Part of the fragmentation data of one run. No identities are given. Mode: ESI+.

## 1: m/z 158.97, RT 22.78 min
mz | RelativeIntensity
--- | ---
88.96 | 54
97.96 | 50
101.95 | 38
106.99 | 73
108.00 | 42
115.97 | 92
116.93 | 43
117.94 | 44
124.97 | 50
125.00 | 36
125.99 | 48
126.97 | 42
133.98 | 100
134.48 | 49
134.97 | 53
136.06 | 23
142.98 | 37
143.49 | 48
146.60 | 51
148.57 | 42
156.95 | 46
159.00 | 30

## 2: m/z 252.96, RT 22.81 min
mz | RelativeIntensity
--- | ---
138.96 | 22
161.63 | 30
196.56 | 28
198.93 | 79
199.94 | 24
200.10 | 27
207.14 | 22
214.91 | 32
216.94 | 100
218.97 | 26
219.07 | 24
223.93 | 21
230.93 | 24
231.95 | 22
234.95 | 87
235.94 | 26
235.98 | 21
236.94 | 33
243.18 | 22
248.95 | 21
249.44 | 21
251.10 | 21

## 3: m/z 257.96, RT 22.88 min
mz | RelativeIntensity
--- | ---
62.90 | 34
115.97 | 47
129.04 | 53
134.84 | 39
158.94 | 40
183.96 | 36
188.96 | 40
191.93 | 40
192.64 | 40
199.93 | 36
201.05 | 35
207.09 | 37
217.93 | 63
219.46 | 38
232.93 | 40
233.60 | 37
234.95 | 74
236.95 | 100
248.95 | 38
249.62 | 49
251.20 | 40
253.95 | 37

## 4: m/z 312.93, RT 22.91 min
mz | RelativeIntensity
--- | ---
208.99 | 33
241.56 | 35
248.90 | 40
251.88 | 34
253.43 | 34
257.07 | 36
258.89 | 55
261.91 | 39
266.90 | 37
269.92 | 62
275.90 | 35
276.91 | 100
277.12 | 39
277.91 | 45
278.94 | 35
281.15 | 40
289.51 | 56
289.61 | 53
289.91 | 41
290.89 | 34
294.92 | 86
300.91 | 34

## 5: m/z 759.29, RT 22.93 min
mz | RelativeIntensity
--- | ---
76.22 | 34
184.07 | 50
285.13 | 28
288.35 | 27
297.12 | 52
300.12 | 24
383.18 | 25
497.81 | 27
510.22 | 30
538.92 | 42
583.25 | 73
584.24 | 70
584.27 | 30
586.26 | 29
614.26 | 28
626.26 | 27
632.68 | 26
663.70 | 39
666.73 | 30
714.49 | 26
731.27 | 30
759.30 | 100

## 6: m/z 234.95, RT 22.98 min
mz | RelativeIntensity
--- | ---
139.94 | 41
151.02 | 48
156.06 | 48
157.93 | 42
158.93 | 40
168.06 | 42
180.92 | 45
184.55 | 45
189.11 | 40
191.94 | 44
194.59 | 42
196.92 | 55
198.03 | 40
198.93 | 48
199.92 | 47
200.92 | 48
200.95 | 42
201.94 | 41
206.08 | 45
207.08 | 46
230.93 | 54
234.95 | 100

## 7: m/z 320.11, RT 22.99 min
mz | RelativeIntensity
--- | ---
119.08 | 33
132.02 | 40
151.12 | 31
155.89 | 33
163.96 | 35
170.70 | 39
171.96 | 34
184.52 | 30
216.99 | 32
223.92 | 35
230.37 | 39
250.59 | 33
260.39 | 31
278.63 | 32
286.63 | 100
294.63 | 40
295.11 | 32
295.63 | 60
296.64 | 34
298.15 | 36
300.89 | 32
304.65 | 35

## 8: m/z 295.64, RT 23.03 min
mz | RelativeIntensity
--- | ---
126.38 | 37
127.10 | 27
131.08 | 27
163.97 | 28
181.98 | 42
199.57 | 33
199.99 | 32
205.07 | 30
217.98 | 29
239.93 | 27
259.94 | 28
265.14 | 27
269.13 | 30
276.60 | 29
277.62 | 40
278.13 | 35
281.23 | 32
284.63 | 34
286.63 | 83
287.64 | 30
291.91 | 27
295.64 | 100

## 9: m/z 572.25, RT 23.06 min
mz | RelativeIntensity
--- | ---
265.24 | 42
397.05 | 46
421.33 | 54
481.29 | 41
488.68 | 43
490.52 | 60
492.53 | 41
508.51 | 41
509.02 | 47
515.79 | 46
517.18 | 69
528.79 | 47
535.22 | 41
536.20 | 52
536.23 | 65
537.09 | 43
551.67 | 46
552.20 | 47
554.25 | 100
554.99 | 43
570.21 | 87
572.26 | 79

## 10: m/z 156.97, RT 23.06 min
mz | RelativeIntensity
--- | ---
55.63 | 29
97.96 | 30
106.99 | 26
107.46 | 30
115.49 | 30
115.97 | 51
116.98 | 47
124.97 | 49
126.48 | 32
127.02 | 34
132.49 | 29
133.98 | 100
134.48 | 30
134.97 | 34
136.98 | 29
142.98 | 31
143.98 | 29
145.49 | 25
145.97 | 31
148.95 | 30
149.95 | 35
152.95 | 66

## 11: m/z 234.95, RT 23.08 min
mz | RelativeIntensity
--- | ---
101.81 | 36
147.04 | 34
168.93 | 49
172.43 | 40
180.92 | 71
189.46 | 38
191.06 | 45
194.09 | 45
195.09 | 39
198.93 | 39
201.45 | 37
202.44 | 40
204.94 | 36
208.46 | 40
209.95 | 36
214.92 | 33
216.08 | 38
216.94 | 40
217.94 | 36
222.95 | 36
230.93 | 45
234.95 | 100

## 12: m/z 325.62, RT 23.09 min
mz | RelativeIntensity
--- | ---
131.09 | 42
164.96 | 49
203.91 | 42
207.56 | 42
222.88 | 41
233.58 | 55
265.05 | 41
268.63 | 45
271.10 | 52
275.91 | 45
277.63 | 100
285.07 | 52
286.63 | 67
291.66 | 66
292.12 | 43
292.16 | 40
294.31 | 47
295.64 | 85
300.40 | 41
306.13 | 43
307.14 | 40
307.42 | 54

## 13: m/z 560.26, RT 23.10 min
mz | RelativeIntensity
--- | ---
50.96 | 6
274.16 | 6
285.12 | 6
325.04 | 6
349.89 | 7
423.57 | 6
441.74 | 6
469.62 | 6
476.12 | 6
494.44 | 7
499.29 | 6
520.71 | 8
528.02 | 6
539.22 | 6
540.22 | 6
552.25 | 6
556.77 | 6
557.25 | 13
557.75 | 6
557.97 | 7
558.25 | 18
560.26 | 100

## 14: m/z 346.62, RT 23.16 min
mz | RelativeIntensity
--- | ---
117.06 | 29
224.32 | 39
259.62 | 46
266.62 | 31
268.63 | 37
271.07 | 33
277.56 | 33
277.63 | 68
286.63 | 100
287.13 | 33
287.63 | 34
310.64 | 30
315.12 | 35
315.95 | 34
316.04 | 34
322.50 | 36
325.62 | 31
326.12 | 37
328.61 | 29
337.11 | 36
338.11 | 67
346.63 | 31

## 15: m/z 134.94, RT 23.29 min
mz | RelativeIntensity
--- | ---
51.49 | 5
97.99 | 46
98.99 | 51
106.97 | 48
107.32 | 46
107.83 | 5
115.97 | 57
116.93 | 36
118.71 | 31
124.54 | 38
124.98 | 45
134.94 | 100
134.98 | 43
135.09 | 43

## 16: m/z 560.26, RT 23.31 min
mz | RelativeIntensity
--- | ---
89.89 | 31
104.42 | 22
209.09 | 21
290.13 | 24
379.30 | 29
399.22 | 22
413.78 | 23
419.51 | 27
433.52 | 27
437.25 | 23
437.34 | 22
449.22 | 22
464.65 | 27
474.25 | 23
481.03 | 22
490.49 | 34
521.54 | 23
521.84 | 26
527.25 | 31
552.19 | 22
560.26 | 100
560.33 | 23

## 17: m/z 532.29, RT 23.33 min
mz | RelativeIntensity
--- | ---
117.07 | 18
126.02 | 30
199.15 | 22
228.18 | 22
253.16 | 28
253.22 | 17
262.08 | 21
364.15 | 18
384.09 | 18
417.48 | 23
423.02 | 19
438.84 | 18
444.56 | 21
457.60 | 23
463.29 | 18
478.26 | 100
479.27 | 35
480.28 | 18
483.07 | 18
496.27 | 33
514.29 | 20
529.12 | 22

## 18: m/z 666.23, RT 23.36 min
mz | RelativeIntensity
--- | ---
229.16 | 5
265.12 | 5
398.99 | 4
408.70 | 4
431.54 | 4
464.98 | 5
519.84 | 5
536.16 | 5
552.23 | 5
553.28 | 5
567.66 | 4
570.11 | 4
570.24 | 100
570.36 | 5
571.24 | 34
572.25 | 20
573.26 | 6
579.22 | 4
588.24 | 18
588.44 | 4
589.29 | 5
629.01 | 5

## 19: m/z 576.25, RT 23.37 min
mz | RelativeIntensity
--- | ---
98.97 | 8
123.11 | 9
169.99 | 7
187.15 | 7
197.97 | 7
233.17 | 7
307.22 | 7
317.24 | 7
325.87 | 7
326.23 | 7
336.69 | 8
455.34 | 7
457.83 | 8
481.91 | 9
500.79 | 7
552.26 | 8
556.21 | 9
560.54 | 9
570.23 | 7
574.04 | 9
574.23 | 14
576.26 | 100

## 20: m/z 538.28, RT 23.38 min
mz | RelativeIntensity
--- | ---
148.00 | 71
179.99 | 32
184.07 | 32
185.36 | 32
211.15 | 34
237.16 | 51
338.88 | 38
357.02 | 38
405.16 | 43
460.54 | 32
462.33 | 44
473.20 | 35
481.33 | 34
489.98 | 37
496.82 | 34
501.53 | 36
507.51 | 61
518.34 | 44
526.38 | 34
536.33 | 37
536.54 | 38
538.27 | 100

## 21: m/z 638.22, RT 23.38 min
mz | RelativeIntensity
--- | ---
65.53 | 34
110.04 | 52
145.09 | 31
155.10 | 31
213.17 | 31
299.98 | 35
413.86 | 36
481.58 | 35
517.54 | 31
539.80 | 49
540.18 | 49
541.20 | 39
548.76 | 31
550.78 | 33
564.98 | 41
569.48 | 31
579.23 | 29
583.95 | 32
592.24 | 63
618.23 | 45
636.38 | 29
638.24 | 100

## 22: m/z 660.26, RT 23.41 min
mz | RelativeIntensity
--- | ---
74.37 | 32
223.99 | 31
284.05 | 31
299.19 | 38
337.26 | 34
372.31 | 30
399.87 | 29
483.84 | 32
532.99 | 50
545.17 | 30
570.24 | 100
571.26 | 37
573.22 | 32
578.72 | 30
579.24 | 33
588.29 | 38
592.71 | 44
605.38 | 42
620.21 | 29
627.21 | 36
628.67 | 29
648.55 | 37

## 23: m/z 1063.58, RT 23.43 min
mz | RelativeIntensity
--- | ---
167.53 | 34
201.05 | 27
206.04 | 26
354.24 | 31
472.50 | 26
478.25 | 100
479.26 | 49
480.27 | 37
496.27 | 45
498.30 | 27
501.70 | 29
514.28 | 39
515.29 | 30
518.27 | 27
532.28 | 41
536.26 | 27
861.55 | 35
969.54 | 29
1011.99 | 30
1036.10 | 28
1063.56 | 40
1063.61 | 43

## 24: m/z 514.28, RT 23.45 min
mz | RelativeIntensity
--- | ---
57.42 | 43
119.08 | 55
126.02 | 42
134.11 | 45
136.12 | 44
154.59 | 53
160.72 | 49
171.12 | 64
203.18 | 50
208.06 | 48
215.12 | 43
253.20 | 76
264.08 | 43
288.96 | 45
370.60 | 44
417.89 | 43
431.57 | 48
451.59 | 43
478.26 | 100
479.26 | 52
480.27 | 54
496.26 | 71

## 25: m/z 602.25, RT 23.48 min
mz | RelativeIntensity
--- | ---
120.08 | 48
133.09 | 42
150.11 | 44
203.14 | 44
284.25 | 40
293.22 | 47
325.25 | 58
335.28 | 50
411.21 | 51
412.91 | 42
422.08 | 54
466.04 | 39
520.23 | 45
535.24 | 40
541.26 | 46
564.28 | 46
566.24 | 100
570.25 | 69
570.91 | 40
579.24 | 44
584.26 | 62
602.25 | 44

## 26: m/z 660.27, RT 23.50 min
mz | RelativeIntensity
--- | ---
388.85 | 16
411.22 | 18
502.18 | 23
535.75 | 17
537.05 | 22
554.99 | 16
557.76 | 18
560.70 | 17
563.99 | 17
570.24 | 100
579.24 | 17
581.67 | 20
588.22 | 23
588.26 | 37
589.26 | 36
590.28 | 19
615.23 | 17
628.19 | 17
637.18 | 23
638.72 | 17
640.19 | 21
644.34 | 17

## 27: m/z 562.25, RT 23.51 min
mz | RelativeIntensity
--- | ---
135.00 | 38
176.07 | 42
306.07 | 42
322.08 | 35
347.25 | 39
360.10 | 38
362.70 | 46
404.05 | 39
454.67 | 38
462.59 | 37
467.77 | 44
483.34 | 37
500.24 | 42
515.77 | 34
518.23 | 43
522.47 | 44
522.84 | 44
526.24 | 100
526.73 | 54
527.74 | 36
535.25 | 60
562.25 | 46

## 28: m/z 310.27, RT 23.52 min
mz | RelativeIntensity
--- | ---
60.45 | 35
135.12 | 33
190.99 | 34
196.96 | 32
225.91 | 36
268.11 | 38
270.92 | 44
271.91 | 41
276.63 | 36
276.90 | 100
279.09 | 43
280.65 | 34
289.91 | 40
292.06 | 35
293.94 | 35
294.92 | 44
295.92 | 36
298.61 | 40
299.91 | 51
302.40 | 57
310.27 | 35
310.31 | 38

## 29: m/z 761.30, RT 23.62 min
mz | RelativeIntensity
--- | ---
184.08 | 18
198.78 | 18
299.14 | 49
299.18 | 26
300.14 | 41
381.13 | 17
427.19 | 21
475.17 | 100
476.17 | 24
476.22 | 16
571.25 | 16
584.26 | 23
587.10 | 17
597.29 | 16
623.53 | 16
627.71 | 17
677.22 | 16
678.22 | 19
698.66 | 20
759.30 | 18
761.31 | 19
761.37 | 19

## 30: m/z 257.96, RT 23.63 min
mz | RelativeIntensity
--- | ---
153.13 | 38
163.07 | 42
195.02 | 52
198.91 | 39
212.25 | 39
215.92 | 44
216.93 | 34
221.47 | 37
228.11 | 37
229.15 | 39
230.93 | 36
232.93 | 44
234.95 | 100
234.99 | 35
235.95 | 33
236.94 | 83
247.11 | 39
248.97 | 33
256.21 | 52
256.34 | 33
257.96 | 76
258.25 | 36

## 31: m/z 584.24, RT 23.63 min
mz | RelativeIntensity
--- | ---
129.11 | 71
218.90 | 57
250.15 | 58
285.10 | 69
340.10 | 63
408.81 | 69
429.83 | 91
434.83 | 68
462.65 | 71
469.48 | 69
472.77 | 63
479.70 | 100
516.54 | 65
523.19 | 65
527.76 | 60
532.19 | 62
533.82 | 83
536.99 | 72
539.79 | 88
578.53 | 75
581.89 | 68
584.23 | 57

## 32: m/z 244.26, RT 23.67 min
mz | RelativeIntensity
--- | ---
91.28 | 32
115.06 | 36
134.94 | 34
136.93 | 36
142.16 | 63
154.95 | 43
167.04 | 41
167.53 | 31
167.55 | 36
170.96 | 31
177.02 | 50
188.97 | 32
191.62 | 43
206.04 | 49
212.92 | 32
221.92 | 46
222.62 | 32
229.13 | 39
230.93 | 74
231.92 | 34
231.95 | 34
244.26 | 100

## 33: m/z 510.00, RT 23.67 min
mz | RelativeIntensity
--- | ---
163.97 | 47
181.16 | 43
184.07 | 36
300.89 | 49
349.11 | 56
369.27 | 34
380.14 | 35
383.22 | 42
413.92 | 35
424.83 | 34
426.18 | 36
445.49 | 40
448.31 | 100
452.56 | 53
456.81 | 40
468.84 | 36
470.55 | 39
475.21 | 43
480.81 | 45
488.63 | 52
496.28 | 44
498.48 | 47

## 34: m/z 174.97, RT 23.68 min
mz | RelativeIntensity
--- | ---
116.93 | 34
117.47 | 29
121.96 | 33
126.51 | 35
134.98 | 30
136.47 | 35
136.94 | 30
137.04 | 32
141.03 | 39
142.98 | 43
143.44 | 39
146.06 | 38
150.48 | 35
154.50 | 42
154.96 | 33
155.07 | 32
158.00 | 30
163.96 | 35
164.47 | 31
170.96 | 41
173.01 | 30
174.97 | 100

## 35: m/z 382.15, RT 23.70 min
mz | RelativeIntensity
--- | ---
129.86 | 49
170.66 | 51
182.05 | 100
183.05 | 44
194.05 | 73
210.58 | 48
269.92 | 51
270.13 | 50
290.89 | 50
293.64 | 48
299.15 | 43
299.90 | 44
308.91 | 41
317.90 | 41
323.64 | 41
339.29 | 42
343.20 | 42
343.67 | 45
353.61 | 55
360.09 | 41
361.90 | 54
365.94 | 42

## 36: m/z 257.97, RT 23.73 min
mz | RelativeIntensity
--- | ---
51.75 | 37
53.21 | 34
104.84 | 33
134.47 | 35
139.34 | 33
143.09 | 36
156.89 | 40
172.31 | 35
188.01 | 35
198.92 | 54
198.94 | 67
207.52 | 35
207.91 | 35
216.94 | 57
231.17 | 35
232.92 | 35
234.94 | 38
235.95 | 49
237.59 | 35
237.92 | 41
243.94 | 38
252.95 | 100

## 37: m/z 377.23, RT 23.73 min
mz | RelativeIntensity
--- | ---
78.88 | 33
121.10 | 36
125.02 | 32
167.49 | 34
240.92 | 34
241.92 | 37
276.94 | 30
277.42 | 38
290.89 | 50
297.83 | 31
302.98 | 31
321.88 | 38
325.64 | 34
332.52 | 32
343.89 | 34
346.07 | 43
348.86 | 31
349.01 | 44
349.61 | 34
354.88 | 60
356.88 | 64
377.23 | 100

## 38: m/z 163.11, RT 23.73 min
mz | RelativeIntensity
--- | ---
92.03 | 22
97.97 | 27
106.04 | 24
106.96 | 21
112.54 | 21
115.97 | 20
116.96 | 20
119.04 | 25
121.54 | 21
124.99 | 24
130.75 | 23
133.99 | 23
137.06 | 24
137.55 | 21
139.56 | 100
140.05 | 24
141.49 | 20
141.53 | 24
148.57 | 24
149.56 | 26
157.02 | 21
163.11 | 21

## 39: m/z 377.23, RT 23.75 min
mz | RelativeIntensity
--- | ---
131.12 | 46
197.98 | 33
221.08 | 41
240.03 | 35
266.17 | 34
277.92 | 38
279.09 | 33
303.88 | 34
308.90 | 31
310.55 | 38
319.21 | 37
326.61 | 38
327.05 | 38
332.35 | 50
336.88 | 40
350.98 | 36
353.62 | 41
356.89 | 36
361.05 | 55
366.25 | 32
377.23 | 100
377.27 | 32

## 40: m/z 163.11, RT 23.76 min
mz | RelativeIntensity
--- | ---
101.03 | 28
110.05 | 28
112.49 | 28
114.97 | 27
121.55 | 26
123.44 | 24
123.54 | 24
124.97 | 42
128.05 | 49
130.55 | 29
133.98 | 54
139.56 | 100
140.05 | 25
140.98 | 24
142.98 | 35
145.95 | 28
148.56 | 77
149.06 | 27
151.07 | 25
152.58 | 26
159.01 | 24
163.14 | 23

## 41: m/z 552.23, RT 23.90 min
mz | RelativeIntensity
--- | ---
64.02 | 54
142.95 | 54
144.59 | 45
184.08 | 39
249.56 | 42
266.97 | 44
284.21 | 37
291.32 | 46
292.72 | 45
338.88 | 60
369.33 | 38
369.36 | 42
386.88 | 42
415.96 | 40
433.47 | 54
451.81 | 56
457.83 | 47
487.60 | 50
500.24 | 53
516.00 | 41
544.85 | 54
552.22 | 100

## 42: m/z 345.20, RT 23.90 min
mz | RelativeIntensity
--- | ---
134.94 | 33
145.06 | 34
162.94 | 34
172.00 | 37
208.98 | 37
218.95 | 37
250.13 | 39
257.98 | 36
260.92 | 46
277.62 | 48
286.13 | 42
288.88 | 35
293.07 | 35
300.63 | 35
303.64 | 45
304.91 | 42
307.94 | 34
308.11 | 39
308.17 | 41
331.61 | 64
343.30 | 47
345.20 | 100

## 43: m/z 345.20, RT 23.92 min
mz | RelativeIntensity
--- | ---
105.07 | 22
135.08 | 24
144.96 | 20
171.11 | 22
188.11 | 20
193.11 | 23
208.47 | 22
219.08 | 20
234.97 | 22
245.97 | 25
253.16 | 20
270.42 | 20
283.93 | 21
288.90 | 23
292.62 | 21
301.18 | 32
305.93 | 21
315.24 | 22
326.91 | 24
327.19 | 20
329.25 | 22
345.21 | 100

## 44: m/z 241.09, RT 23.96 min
mz | RelativeIntensity
--- | ---
50.26 | 100
131.00 | 62
131.10 | 74
139.99 | 55
142.46 | 75
158.97 | 74
170.06 | 85
172.99 | 100
177.92 | 53
177.96 | 91
181.04 | 96
184.99 | 100
198.18 | 81
199.97 | 81
208.17 | 77
210.08 | 87
213.10 | 60
219.10 | 91
219.48 | 83
225.01 | 81
232.94 | 58
241.10 | 64

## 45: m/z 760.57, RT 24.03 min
mz | RelativeIntensity
--- | ---
184.07 | 27
185.30 | 26
213.16 | 26
227.18 | 40
279.14 | 41
297.13 | 39
302.15 | 26
321.08 | 32
327.40 | 37
392.11 | 31
416.24 | 26
467.12 | 33
469.57 | 41
489.36 | 41
572.85 | 35
644.77 | 36
645.75 | 24
667.76 | 29
698.77 | 29
726.24 | 36
760.29 | 26
760.59 | 100

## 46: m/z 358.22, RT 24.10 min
mz | RelativeIntensity
--- | ---
179.00 | 36
189.13 | 32
237.14 | 31
268.88 | 30
286.59 | 34
294.55 | 37
313.60 | 79
317.67 | 40
323.74 | 34
326.90 | 36
330.89 | 34
331.76 | 31
336.61 | 34
337.09 | 40
337.12 | 51
338.59 | 32
345.61 | 73
346.11 | 32
346.61 | 40
347.12 | 45
358.17 | 42
358.23 | 100

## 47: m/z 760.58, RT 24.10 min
mz | RelativeIntensity
--- | ---
184.07 | 100
196.97 | 32
275.90 | 35
297.13 | 28
299.14 | 40
418.22 | 41
475.20 | 51
476.26 | 32
485.96 | 38
537.31 | 38
545.38 | 34
563.05 | 29
653.41 | 26
656.48 | 35
667.63 | 40
683.69 | 24
699.42 | 26
716.06 | 44
730.82 | 42
760.31 | 31
760.39 | 30
760.58 | 36

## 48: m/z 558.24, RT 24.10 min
mz | RelativeIntensity
--- | ---
131.98 | 26
179.06 | 25
233.09 | 25
396.88 | 34
420.18 | 25
430.27 | 21
456.00 | 26
486.77 | 28
488.04 | 24
497.13 | 25
498.30 | 22
509.98 | 25
521.53 | 25
532.77 | 26
537.24 | 25
537.32 | 26
540.25 | 24
555.00 | 26
555.21 | 23
556.21 | 28
558.24 | 100
558.30 | 27

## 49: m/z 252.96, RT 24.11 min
mz | RelativeIntensity
--- | ---
78.90 | 25
82.45 | 24
119.02 | 23
120.92 | 27
172.43 | 22
178.92 | 23
180.11 | 23
183.43 | 23
187.01 | 25
192.10 | 25
196.80 | 29
198.93 | 40
209.93 | 22
210.08 | 28
212.95 | 29
215.45 | 33
216.94 | 43
217.94 | 26
234.95 | 100
236.93 | 24
239.94 | 24
252.99 | 26

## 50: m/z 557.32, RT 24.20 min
mz | RelativeIntensity
--- | ---
95.08 | 46
155.12 | 44
175.16 | 48
265.16 | 55
274.12 | 70
276.67 | 50
288.93 | 51
335.22 | 53
396.33 | 82
418.88 | 45
435.50 | 46
435.96 | 51
476.71 | 42
485.29 | 42
490.16 | 43
512.53 | 42
514.53 | 54
515.44 | 51
532.29 | 49
537.24 | 47
554.27 | 53
557.32 | 100

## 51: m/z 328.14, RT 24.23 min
mz | RelativeIntensity
--- | ---
233.44 | 26
238.61 | 26
244.61 | 36
245.11 | 33
247.73 | 29
252.41 | 26
263.99 | 27
268.12 | 40
268.62 | 57
268.65 | 34
273.40 | 32
273.89 | 31
279.88 | 27
282.05 | 30
285.60 | 27
289.99 | 24
290.05 | 26
298.13 | 38
302.98 | 38
314.88 | 32
315.40 | 32
328.14 | 100

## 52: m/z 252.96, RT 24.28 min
mz | RelativeIntensity
--- | ---
120.54 | 31
122.03 | 33
134.98 | 33
156.97 | 25
158.52 | 24
164.92 | 28
171.00 | 24
198.87 | 29
198.93 | 26
205.10 | 37
210.04 | 28
213.11 | 26
216.84 | 26
216.94 | 32
218.06 | 31
220.00 | 28
223.61 | 24
227.94 | 32
234.95 | 100
235.95 | 28
240.94 | 31
252.96 | 51

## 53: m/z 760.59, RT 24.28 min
mz | RelativeIntensity
--- | ---
84.78 | 18
114.21 | 18
144.08 | 25
184.08 | 100
226.83 | 17
297.13 | 18
299.13 | 18
472.27 | 27
476.17 | 16
512.91 | 23
540.79 | 20
584.28 | 25
584.49 | 17
625.27 | 19
628.84 | 25
658.41 | 16
672.90 | 19
674.92 | 16
717.86 | 22
732.30 | 20
757.37 | 17
760.58 | 30

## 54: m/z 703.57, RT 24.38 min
mz | RelativeIntensity
--- | ---
49.62 | 41
95.08 | 43
125.00 | 38
156.15 | 42
183.86 | 33
184.08 | 100
185.08 | 40
304.52 | 32
337.28 | 39
368.94 | 33
410.18 | 31
428.96 | 48
488.34 | 33
555.71 | 38
582.31 | 34
609.95 | 34
610.23 | 48
635.32 | 34
668.92 | 38
701.55 | 44
703.57 | 34
703.61 | 33

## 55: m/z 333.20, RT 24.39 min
mz | RelativeIntensity
--- | ---
67.93 | 54
105.00 | 54
136.11 | 57
164.60 | 62
238.94 | 58
254.88 | 54
275.68 | 64
281.89 | 54
288.63 | 54
290.92 | 56
292.42 | 56
295.08 | 60
303.09 | 65
309.07 | 60
310.97 | 69
312.16 | 69
313.16 | 61
313.97 | 55
315.17 | 100
316.22 | 68
320.12 | 54
331.19 | 62

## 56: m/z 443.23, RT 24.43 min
mz | RelativeIntensity
--- | ---
135.09 | 20
159.21 | 11
170.61 | 12
207.11 | 11
208.11 | 17
238.95 | 12
291.92 | 14
327.15 | 18
346.91 | 12
360.84 | 20
371.90 | 14
373.65 | 14
390.00 | 12
399.17 | 21
399.36 | 13
399.71 | 12
413.17 | 15
415.00 | 12
423.82 | 18
427.54 | 12
430.67 | 12
443.23 | 100

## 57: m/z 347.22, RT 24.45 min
mz | RelativeIntensity
--- | ---
97.07 | 32
123.01 | 33
123.08 | 42
140.79 | 36
166.99 | 34
169.98 | 30
189.12 | 32
206.95 | 34
208.07 | 36
228.92 | 35
243.41 | 31
253.41 | 33
260.92 | 35
289.99 | 32
291.90 | 32
294.93 | 36
295.18 | 30
314.73 | 35
317.45 | 35
323.90 | 38
338.53 | 31
347.22 | 100

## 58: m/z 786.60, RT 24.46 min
mz | RelativeIntensity
--- | ---
110.08 | 26
184.08 | 100
249.12 | 30
301.14 | 24
347.21 | 17
358.25 | 28
516.74 | 21
542.24 | 20
602.81 | 25
642.22 | 21
649.50 | 17
651.88 | 22
669.33 | 24
689.16 | 18
689.37 | 23
709.17 | 35
715.20 | 17
749.00 | 23
763.39 | 18
782.61 | 28
784.57 | 25
786.61 | 18

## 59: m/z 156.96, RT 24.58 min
mz | RelativeIntensity
--- | ---
95.88 | 38
97.99 | 34
106.96 | 55
107.00 | 41
115.97 | 38
116.97 | 30
124.03 | 44
124.07 | 49
124.97 | 100
132.01 | 34
132.97 | 38
133.98 | 84
134.04 | 36
134.48 | 45
138.93 | 38
140.97 | 35
142.98 | 41
143.98 | 40
152.95 | 32
153.59 | 41
154.98 | 31
157.10 | 36

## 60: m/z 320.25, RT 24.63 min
mz | RelativeIntensity
--- | ---
85.40 | 40
95.05 | 43
108.05 | 38
163.97 | 54
194.91 | 38
198.94 | 38
207.41 | 39
214.93 | 38
244.14 | 38
246.37 | 38
255.98 | 47
260.92 | 42
263.88 | 55
267.92 | 38
272.40 | 38
277.63 | 43
285.87 | 43
290.89 | 40
294.90 | 43
301.07 | 92
308.84 | 56
320.25 | 100

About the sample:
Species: Mus musculus
MS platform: maXis
Material: intestine
Project: Autism MIA mouse model 20140808
MassIVE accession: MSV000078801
